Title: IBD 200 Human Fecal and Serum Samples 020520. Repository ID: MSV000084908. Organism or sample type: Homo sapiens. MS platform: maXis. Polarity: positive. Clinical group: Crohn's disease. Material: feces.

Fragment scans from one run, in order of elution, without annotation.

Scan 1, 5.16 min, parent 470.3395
109.0621; 16 | 135.1159; 15 | 175.1457; 19 | 196.1320; 20 | 199.1461; 12 | 235.1586; 25 | 236.1627; 13 | 262.1790; 16 | 267.1259; 14 | 311.1521; 15 | 363.1703; 13 | 429.2585; 100 | 430.2621; 36 | 433.2162; 11

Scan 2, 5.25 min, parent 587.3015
139.0065; 4 | 173.0788; 4 | 237.1075; 5 | 255.1388; 4 | 282.1343; 5 | 299.1384; 100 | 300.1453; 21 | 301.1454; 4 | 314.1487; 3 | 343.1680; 11 | 466.2214; 5 | 482.2730; 4 | 558.0199; 4 | 585.2581; 3

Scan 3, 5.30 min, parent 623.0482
331.9555; 8 | 351.9586; 6 | 393.9684; 16 | 413.9759; 16 | 415.9708; 8 | 455.9855; 19 | 475.9924; 18 | 477.9910; 38 | 540.0057; 100 | 541.0099; 10 | 558.0165; 31

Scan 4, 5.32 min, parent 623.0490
289.9433; 6 | 331.9547; 8 | 351.9552; 6 | 393.9726; 17 | 395.9642; 5 | 413.9764; 9 | 415.9718; 12 | 455.9884; 16 | 457.9815; 6 | 475.9922; 18 | 477.9885; 34 | 540.0060; 100 | 541.0112; 11 | 558.0155; 32

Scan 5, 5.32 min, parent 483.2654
123.0393; 6 | 162.1113; 100 | 163.1146; 10 | 181.0881; 6 | 237.1106; 5 | 251.1264; 7 | 322.1458; 12 | 424.1758; 10 | 481.2435; 5

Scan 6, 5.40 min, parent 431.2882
193.1103; 4 | 225.1664; 5 | 429.2622; 100

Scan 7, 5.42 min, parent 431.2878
133.0996; 4 | 175.1473; 4 | 185.1301; 3 | 201.1644; 4 | 227.1761; 3 | 239.0563; 2 | 355.2625; 11 | 356.2643; 6 | 357.2710; 5 | 393.2128; 11 | 394.2157; 5 | 411.2220; 7 | 412.2186; 3 | 429.2592; 100 | 429.3642; 3

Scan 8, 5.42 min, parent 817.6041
197.0788; 1 | 245.1552; 1 | 247.1693; 1 | 319.2559; 1 | 337.2522; 5 | 353.2458; 3 | 354.2446; 1 | 355.2635; 100 | 356.2657; 31 | 357.2674; 4 | 371.2574; 10 | 372.2559; 4 | 373.2731; 84 | 374.2773; 25 | 375.2815; 3 | 391.2826; 4 | 644.0142; 1

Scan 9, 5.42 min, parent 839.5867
355.2638; 3 | 356.2626; 3 | 373.2712; 3 | 374.2769; 2 | 429.2609; 33 | 430.2669; 10 | 431.2768; 100 | 432.2183; 2 | 432.2805; 29 | 433.2822; 5 | 449.2812; 1

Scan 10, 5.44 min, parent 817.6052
271.1160; 3 | 327.1657; 3 | 337.2519; 8 | 354.2498; 4 | 355.2633; 100 | 356.2692; 29 | 357.2727; 6 | 371.2580; 11 | 373.2744; 97 | 374.2775; 17 | 391.2750; 6 | 799.5622; 4

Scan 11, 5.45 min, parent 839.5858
155.0685; 5 | 178.1449; 3 | 373.2749; 4 | 392.2871; 3 | 429.2600; 27 | 430.2648; 13 | 431.2739; 100 | 432.2783; 24 | 449.2834; 5

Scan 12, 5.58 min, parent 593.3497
124.0745; 7 | 164.0684; 1 | 180.1014; 100 | 181.1041; 16 | 232.0956; 1 | 303.1710; 49 | 304.1724; 12 | 343.1716; 12 | 344.1709; 13 | 345.1695; 2 | 431.2456; 1 | 468.2484; 12 | 469.2452; 3 | 515.3344; 2

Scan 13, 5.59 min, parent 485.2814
103.0379; 6 | 123.0419; 6 | 137.0964; 4 | 139.0034; 5 | 162.1118; 100 | 163.1159; 15 | 179.0661; 4 | 253.1482; 5 | 426.1938; 13 | 437.2645; 15

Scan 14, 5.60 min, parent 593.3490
124.0747; 6 | 164.0690; 1 | 180.1014; 100 | 181.1045; 13 | 303.1698; 59 | 304.1733; 12 | 305.1744; 2 | 343.1661; 17 | 344.1711; 10 | 345.1745; 1 | 468.2496; 12 | 469.2455; 2

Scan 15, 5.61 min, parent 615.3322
80.9488; 2 | 123.0420; 2 | 146.0562; 3 | 190.0792; 3 | 202.0826; 39 | 251.0642; 2 | 281.1631; 6 | 313.1523; 100 | 314.1571; 22 | 325.1519; 54 | 326.1503; 14 | 358.2823; 2 | 367.1621; 7 | 437.2653; 3 | 490.2311; 12 | 491.2332; 5 | 595.3248; 2 | 612.3165; 4

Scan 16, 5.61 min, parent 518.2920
137.0263; 6 | 137.0560; 6 | 144.9330; 5 | 155.0703; 6 | 165.0916; 18 | 215.1802; 7 | 367.1701; 6 | 395.2288; 45 | 396.2327; 10 | 413.2377; 56 | 414.2345; 17 | 431.2460; 100 | 432.2511; 35 | 433.2540; 7 | 449.2550; 67 | 450.2632; 37 | 467.2672; 59 | 468.2745; 18

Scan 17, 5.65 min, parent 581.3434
251.1153; 53 | 293.1327; 67 | 483.3415; 84 | 507.2684; 43 | 509.2185; 53 | 523.3207; 100 | 563.3231; 64 | 564.3243; 50

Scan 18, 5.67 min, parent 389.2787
95.0854; 10 | 97.0642; 100 | 109.0645; 10 | 109.1016; 10 | 119.0845; 17 | 121.0999; 13 | 123.0808; 17 | 125.0605; 19 | 133.1010; 11 | 135.1173; 9 | 145.0992; 15 | 149.0949; 10 | 157.0991; 14 | 159.1162; 11 | 175.1121; 9 | 177.1266; 8 | 197.1312; 10 | 353.2472; 9

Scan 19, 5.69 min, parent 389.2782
79.0543; 16 | 81.0707; 8 | 91.0536; 8 | 97.0641; 100 | 98.0668; 8 | 107.0861; 10 | 109.0644; 9 | 125.0583; 17 | 133.1021; 17 | 147.1213; 10 | 149.0959; 12 | 157.1013; 12 | 159.1187; 12 | 171.1159; 8 | 177.1267; 8 | 193.1224; 9 | 211.1433; 9 | 275.1977; 9

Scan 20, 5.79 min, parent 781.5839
133.1018; 3 | 151.1090; 4 | 159.1172; 7 | 207.1395; 4 | 319.2421; 3 | 327.2657; 4 | 337.2548; 23 | 338.2508; 4 | 355.2623; 100 | 356.2659; 25 | 357.2705; 9 | 373.2740; 48 | 374.2754; 13 | 375.2866; 5 | 389.2657; 4 | 391.2834; 43 | 392.2860; 13 | 393.2910; 2

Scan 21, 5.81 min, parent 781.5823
133.1017; 3 | 151.1126; 5 | 152.1146; 4 | 181.1210; 4 | 191.1418; 4 | 207.1387; 3 | 227.1316; 5 | 237.1829; 8 | 247.1785; 4 | 337.2561; 19 | 338.2538; 10 | 355.2632; 100 | 356.2671; 20 | 357.2722; 5 | 373.2751; 47 | 374.2792; 12 | 391.2812; 28 | 392.2828; 7

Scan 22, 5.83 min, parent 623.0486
289.9415; 4 | 331.9565; 9 | 351.9607; 8 | 353.9562; 5 | 393.9707; 19 | 413.9758; 13 | 415.9740; 13 | 455.9869; 24 | 457.9826; 5 | 475.9952; 20 | 477.9895; 42 | 478.9912; 6 | 540.0057; 100 | 541.0122; 9 | 558.0157; 30

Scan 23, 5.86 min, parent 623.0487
287.9493; 5 | 289.9424; 5 | 331.9523; 10 | 351.9580; 5 | 353.9568; 6 | 393.9703; 18 | 413.9760; 11 | 415.9711; 19 | 455.9876; 17 | 457.9781; 6 | 475.9948; 21 | 477.9908; 34 | 540.0063; 100 | 541.0114; 9 | 558.0165; 37

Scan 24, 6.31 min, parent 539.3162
123.1193; 8 | 137.0952; 10 | 149.0939; 13 | 165.0909; 100 | 166.0911; 10 | 225.1819; 8 | 245.0458; 70 | 246.0476; 11 | 247.0427; 6 | 424.3242; 5 | 539.3195; 5

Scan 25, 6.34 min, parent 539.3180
81.0695; 4 | 95.0842; 6 | 97.1021; 5 | 121.1005; 4 | 123.1155; 4 | 137.0961; 6 | 140.0687; 4 | 149.0949; 8 | 151.0743; 4 | 165.0906; 100 | 166.0965; 11 | 209.1129; 4 | 245.0470; 62 | 246.0484; 4 | 247.0416; 4 | 289.2507; 5 | 346.9583; 4 | 537.3104; 3

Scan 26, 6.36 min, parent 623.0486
269.9381; 6 | 331.9551; 7 | 351.9623; 6 | 393.9694; 18 | 411.9784; 5 | 413.9811; 13 | 415.9722; 14 | 455.9872; 20 | 457.9823; 5 | 475.9996; 13 | 477.9910; 30 | 478.9819; 7 | 540.0073; 100 | 541.0070; 15 | 558.0167; 33

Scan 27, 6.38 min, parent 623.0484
125.9908; 5 | 269.9368; 4 | 289.9433; 7 | 329.9599; 4 | 331.9542; 10 | 351.9615; 7 | 353.9525; 5 | 393.9736; 13 | 413.9801; 9 | 415.9744; 12 | 455.9878; 18 | 457.9904; 6 | 475.9930; 21 | 477.9892; 40 | 478.9917; 4 | 540.0063; 100 | 541.0109; 14 | 558.0181; 28

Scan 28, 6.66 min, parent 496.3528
60.0813; 1 | 86.0961; 8 | 97.0668; 1 | 104.1062; 29 | 105.1100; 3 | 123.0826; 1 | 124.9991; 10 | 158.9653; 1 | 165.0911; 3 | 166.0609; 2 | 166.0989; 1 | 184.0729; 100 | 185.0755; 6 | 237.1075; 2 | 258.1122; 1 | 313.2723; 3 | 478.3298; 1

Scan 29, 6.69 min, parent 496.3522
86.0961; 16 | 104.1069; 34 | 124.9997; 16 | 137.0607; 3 | 138.0578; 3 | 149.0627; 2 | 166.0633; 6 | 184.0729; 100 | 185.0760; 6 | 226.9497; 2 | 313.2747; 3 | 478.3294; 4

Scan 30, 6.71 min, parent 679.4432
211.0921; 100 | 277.1416; 87

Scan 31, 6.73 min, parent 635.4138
123.0408; 76 | 207.0641; 65 | 577.3992; 100 | 633.3721; 54

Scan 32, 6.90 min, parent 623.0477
331.9540; 8 | 351.9607; 8 | 373.9657; 6 | 393.9695; 20 | 413.9781; 10 | 415.9693; 13 | 455.9865; 19 | 457.9893; 10 | 475.9904; 19 | 477.9908; 37 | 540.0051; 100 | 541.0079; 16 | 558.0176; 27 | 559.0218; 6

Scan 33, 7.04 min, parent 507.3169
123.0414; 89 | 217.0854; 100 | 371.1638; 93 | 432.0560; 87 | 504.7992; 83 | 505.2776; 76

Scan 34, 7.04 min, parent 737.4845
181.0835; 100

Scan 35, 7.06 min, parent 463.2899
165.0912; 74 | 179.0634; 100 | 205.1216; 99 | 461.2907; 73

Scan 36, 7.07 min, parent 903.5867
133.0842; 100 | 899.5980; 91

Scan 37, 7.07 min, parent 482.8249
123.0812; 50 | 133.0866; 53 | 165.0904; 100 | 209.0744; 47 | 233.0749; 49 | 313.2685; 55 | 481.2718; 60

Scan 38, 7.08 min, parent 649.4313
207.0973; 96 | 345.1522; 47 | 418.2435; 55 | 591.4088; 100

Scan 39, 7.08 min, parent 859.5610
195.0982; 93 | 237.1106; 77 | 293.1470; 100 | 479.0556; 93 | 543.2341; 93

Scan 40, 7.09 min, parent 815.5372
123.0425; 39 | 123.0800; 57 | 137.0549; 41 | 157.0849; 40 | 158.9666; 43 | 197.0767; 100

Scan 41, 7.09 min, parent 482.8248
144.0762; 50 | 165.0957; 56 | 179.0698; 45 | 179.1054; 57 | 199.0935; 44 | 237.1062; 97 | 341.3136; 59 | 393.3822; 43 | 481.2383; 100

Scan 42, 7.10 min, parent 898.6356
131.0678; 32 | 133.0855; 100 | 207.0597; 29 | 273.2242; 33 | 291.2341; 73

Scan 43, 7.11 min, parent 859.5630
123.0783; 69 | 133.0860; 100 | 158.9627; 78 | 164.9200; 78 | 253.0990; 77 | 325.1377; 77 | 356.9322; 80

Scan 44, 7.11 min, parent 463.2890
165.0916; 100 | 177.0856; 51 | 219.1353; 45 | 407.2031; 65 | 445.3403; 40 | 460.7676; 76 | 461.2993; 44

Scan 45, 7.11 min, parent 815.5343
137.0562; 98 | 269.1350; 100

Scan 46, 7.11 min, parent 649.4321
591.4116; 100

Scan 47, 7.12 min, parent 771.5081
123.0395; 100

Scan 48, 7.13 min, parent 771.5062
123.0384; 71 | 133.0848; 78 | 195.0996; 100 | 253.1021; 57 | 349.1649; 65 | 363.1797; 57

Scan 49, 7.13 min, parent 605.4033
123.0415; 100 | 221.0868; 79

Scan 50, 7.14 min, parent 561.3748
123.0417; 97 | 209.0779; 36 | 262.9393; 34 | 263.0862; 38 | 503.3586; 100 | 504.3706; 39

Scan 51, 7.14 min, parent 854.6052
89.0588; 50 | 123.0821; 54 | 133.0853; 100 | 164.0811; 56 | 177.1095; 80 | 291.2210; 46 | 307.1523; 38 | 353.2151; 48 | 697.2779; 38 | 851.4531; 39

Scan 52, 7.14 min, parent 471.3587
95.0851; 23 | 107.0846; 29 | 109.1025; 22 | 121.0985; 28 | 123.1174; 28 | 135.1178; 76 | 137.0936; 21 | 139.1129; 26 | 155.0101; 32 | 189.1644; 100 | 217.1571; 26 | 235.1703; 76 | 263.1696; 23 | 271.2039; 32 | 317.2143; 96 | 407.3301; 29 | 425.3391; 24 | 454.3315; 22

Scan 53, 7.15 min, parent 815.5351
158.9685; 59 | 226.9544; 100 | 237.1093; 45 | 249.2057; 44 | 267.1268; 44 | 339.1454; 41 | 425.2231; 41 | 811.5737; 55

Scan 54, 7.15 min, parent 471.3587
98.9847; 28 | 107.0839; 28 | 109.0997; 21 | 135.1159; 68 | 149.0943; 48 | 155.0104; 74 | 175.1450; 44 | 177.1624; 32 | 189.1635; 40 | 217.1566; 22 | 235.1689; 86 | 263.1644; 39 | 271.2036; 38 | 317.2115; 100 | 331.2244; 23 | 407.3268; 44 | 425.3372; 23 | 453.3351; 38

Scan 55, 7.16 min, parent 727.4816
137.0569; 100 | 153.0570; 68 | 179.0693; 69 | 195.0958; 94 | 235.0974; 77 | 279.1556; 79 | 351.2042; 82

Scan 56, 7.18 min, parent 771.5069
181.0789; 36 | 191.1046; 39 | 195.0943; 42 | 226.9515; 100 | 249.1376; 35 | 253.1030; 38 | 317.2478; 40 | 769.3593; 40

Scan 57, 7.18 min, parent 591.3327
123.0423; 3 | 135.0422; 2 | 180.1010; 27 | 181.1031; 8 | 289.1377; 2 | 299.1416; 4 | 301.0240; 2 | 301.1091; 2 | 301.1544; 100 | 302.1587; 23 | 303.1699; 19 | 304.1745; 2 | 466.2312; 16 | 467.2375; 3 | 523.2487; 2

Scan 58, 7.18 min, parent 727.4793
137.0547; 88 | 204.0948; 47 | 216.9194; 100 | 223.0963; 87

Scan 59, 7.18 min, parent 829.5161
137.0542; 75 | 295.1558; 83 | 461.2330; 100 | 669.2465; 84

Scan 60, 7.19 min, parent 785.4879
612.3583; 76 | 781.5227; 100
